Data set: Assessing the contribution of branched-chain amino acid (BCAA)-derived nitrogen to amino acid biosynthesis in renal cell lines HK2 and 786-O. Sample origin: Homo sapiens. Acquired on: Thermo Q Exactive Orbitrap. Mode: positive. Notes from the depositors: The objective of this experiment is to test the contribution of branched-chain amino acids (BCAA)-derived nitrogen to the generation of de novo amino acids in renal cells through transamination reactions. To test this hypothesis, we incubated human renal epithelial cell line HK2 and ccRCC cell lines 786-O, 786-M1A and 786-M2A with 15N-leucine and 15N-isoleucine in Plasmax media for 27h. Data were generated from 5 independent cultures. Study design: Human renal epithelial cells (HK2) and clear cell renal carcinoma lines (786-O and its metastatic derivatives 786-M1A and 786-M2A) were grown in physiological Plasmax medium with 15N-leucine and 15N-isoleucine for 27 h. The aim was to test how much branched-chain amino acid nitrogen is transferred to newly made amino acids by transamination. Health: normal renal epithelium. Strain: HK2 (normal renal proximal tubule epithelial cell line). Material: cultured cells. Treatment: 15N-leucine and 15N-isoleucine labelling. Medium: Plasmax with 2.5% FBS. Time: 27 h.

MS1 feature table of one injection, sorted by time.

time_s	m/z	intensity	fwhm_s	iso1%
99	191.127	3.0e5	9	-
99	149.059	2.8e5	7	-
99	353.156	2.5e5	8	-
100	530.282	7.9e5	17	-
100	452.311	4.8e5	8	-
100	491.359	4.8e5	8	-
100	223.117	4.5e5	5	-
100	371.226	4.0e5	5	-
100	167.154	2.7e5	12	-
100	153.091	2.6e5	14	-
100	172.169	2.5e5	18	-
101	179.127	1.2e6	6	-
101	446.258	9.2e5	10	-
101	239.174	7.5e5	9	-
101	372.310	7.2e5	9	-
101	486.253	6.9e5	10	-
101	136.112	6.1e5	33	-
101	210.169	4.2e5	8	-
101	288.289	4.1e5	23	-
101	117.091	4.0e5	10	-
101	167.106	3.9e5	17	-
101	370.294	3.3e5	5	-
101	192.085	3.3e5	5	-
101	622.362	3.0e5	8	-
101	411.221	2.5e5	5	-
101	177.127	2.5e5	13	-
101	155.106	2.3e5	13	-
102	165.112	1.1e6	5	-
102	327.200	8.2e5	6	-
102	416.211	7.7e5	10	-
102	253.154	7.7e5	46	-
102	367.195	6.6e5	6	-
102	490.284	5.7e5	12	-
102	365.276	3.5e5	6	-
102	183.101	3.3e5	14	-
102	182.138	3.1e5	5	-
102	180.101	3.1e5	13	-
102	126.091	2.9e5	13	-
102	548.290	2.7e5	9	-
102	389.178	2.7e5	5	-
102	592.314	2.6e5	6	-
102	256.165	2.5e5	11	-
102	142.122	2.5e5	18	-
102	164.073	2.5e5	9	-
102	636.341	2.0e5	5	-
102	532.295	1.9e5	12	-
102	141.091	1.7e5	13	-
102	171.101	1.6e5	9	-
104	340.195	1.3e6	6	-
104	159.047	1.3e6	5	-
104	372.185	1.1e6	8	-
104	323.169	9.8e5	5	-
104	235.117	8.8e5	6	-
104	240.142	8.7e5	10	-
104	297.153	8.0e5	8	-
104	442.227	7.8e5	9	-
104	284.133	7.3e5	5	-
104	398.201	6.7e5	8	-
104	460.237	5.8e5	10	-
104	133.086	4.8e5	8	-
104	374.237	3.6e5	5	-
104	177.112	3.6e5	8	-
104	504.263	3.5e5	13	-
104	146.117	2.9e5	14	-
104	173.080	2.7e5	23	-
104	388.216	2.6e5	5	-
104	306.180	2.1e5	6	-
104	502.248	1.8e5	5	-
104	198.112	1.8e5	17	-
105	192.068	1.3e6	5	-
105	328.159	1.3e6	6	-
105	354.144	1.0e6	6	22
105	279.143	8.9e5	6	-
105	226.128	8.8e5	5	-
105	203.048	8.0e5	5	-
105	144.065	7.1e5	6	-
105	296.169	6.2e5	5	-
105	116.052	6.1e5	5	-
105	267.144	5.8e5	9	-
105	260.185	5.7e5	6	-
105	231.083	5.2e5	5	-
105	190.053	5.0e5	4	-
105	275.109	5.0e5	4	-
105	247.166	4.3e5	5	-
105	261.130	4.2e5	5	-
105	170.117	3.3e5	6	-
105	174.112	3.3e5	8	-
105	228.122	3.0e5	5	-
105	269.159	2.9e5	5	-
105	286.185	2.8e5	6	-
105	150.058	2.3e5	5	-
105	163.057	2.3e5	5	-
105	128.107	2.3e5	20	-
105	240.170	2.2e5	12	-
105	242.117	2.1e5	5	-
105	89.059	2.1e5	34	-
105	257.149	2.0e5	14	-
105	87.044	2.0e5	29	-
105	127.086	1.7e5	17	-
106	139.017	1.2e6	6	-
106	109.058	9.6e5	6	-
106	194.117	7.1e5	19	-
106	167.086	6.2e5	6	-
106	229.060	5.2e5	6	-
106	116.070	2.9e5	10	-
106	125.071	2.8e5	19	-
106	168.122	2.8e5	42	-
106	122.090	2.6e5	6	-
106	154.086	2.3e5	6	-
106	304.211	2.2e5	6	-
106	166.097	2.2e5	13	-
106	188.127	1.9e5	5	-
106	215.138	1.8e5	14	-
106	246.133	1.7e5	14	-
108	158.153	8.3e5	41	-
108	355.062	6.6e5	9	17
108	172.096	4.6e5	11	-
108	180.044	4.2e5	33	-
108	176.037	3.8e5	8	-
108	225.133	3.5e5	6	-
108	367.335	3.3e5	14	-
108	158.081	3.2e5	14	-
108	196.096	2.9e5	10	-
108	269.052	2.1e5	6	-
108	189.123	1.8e5	19	-
108	399.344	1.6e5	14	-
108	386.376	1.6e5	14	-
109	271.074	1.2e6	8	-
109	151.096	7.8e5	34	-
109	435.213	7.1e5	41	-
109	261.159	1.9e5	8	-
109	332.199	1.9e5	9	-
109	455.294	1.2e5	16	-
109	361.179	1.1e5	6	-
110	146.027	1.3e6	8	-
110	157.169	8.9e5	34	12
110	305.123	6.4e5	9	-
110	97.991	5.5e5	19	-
110	184.096	4.1e5	10	-
110	128.070	2.5e5	18	-
110	160.096	2.3e5	15	-
110	212.086	2.1e5	21	-
110	221.115	1.9e5	8	-
110	244.117	1.7e5	18	-
110	102.074	1.6e5	12	-
110	115.123	1.4e5	21	-
110	331.168	1.3e5	11	-
110	383.161	1.3e5	9	-
111	250.050	1.3e6	24	10
111	202.107	1.1e6	10	-
111	193.094	4.5e5	17	-
111	453.186	3.7e5	9	-
111	324.090	3.3e5	8	-
111	212.105	3.0e5	22	-
111	164.066	2.8e5	20	-
111	258.073	2.6e5	9	-
111	125.107	2.3e5	24	-
111	237.910	1.8e5	9	-
111	443.321	1.7e5	14	-
111	155.129	1.4e5	13	-
111	215.125	1.3e5	23	-
111	114.127	1.2e5	39	-
113	106.086	1.6e5	22	-
113	152.128	1.4e5	48	-
113	182.023	1.1e5	6	-
113	611.183	1.0e5	45	-
114	245.094	6.0e5	9	-
114	198.087	4.0e5	8	-
114	274.164	1.6e5	8	-
114	171.137	1.1e5	19	-
114	79.021	9.9e4	26	-
114	367.166	9.9e4	9	-
115	86.060	8.1e5	27	-
115	196.080	4.1e5	20	-
115	213.093	2.8e5	20	-
115	275.103	2.5e5	23	-
115	123.040	2.5e5	24	-
115	187.057	2.2e5	9	-
115	139.050	2.1e5	20	-
115	101.107	2.0e5	38	-
115	268.892	1.9e5	16	-
115	122.081	1.6e5	13	-
115	147.162	1.6e5	14	-
115	182.102	1.6e5	8	-
115	239.106	1.3e5	14	-
115	276.180	1.2e5	25	-
115	95.060	1.1e5	5	-
115	156.080	1.1e5	16	-
115	112.120	1.1e5	45	-
115	462.145	1.0e5	33	-
115	140.143	1.0e5	18	-
115	100.039	1.0e5	15	-
115	181.122	9.8e4	5	-
116	129.138	3.8e5	18	-
116	191.048	2.7e5	11	-
116	315.157	2.5e5	16	-
116	346.030	2.4e5	155	-
116	445.163	2.2e5	16	-
116	90.091	1.9e5	47	-
116	429.238	1.9e5	30	-
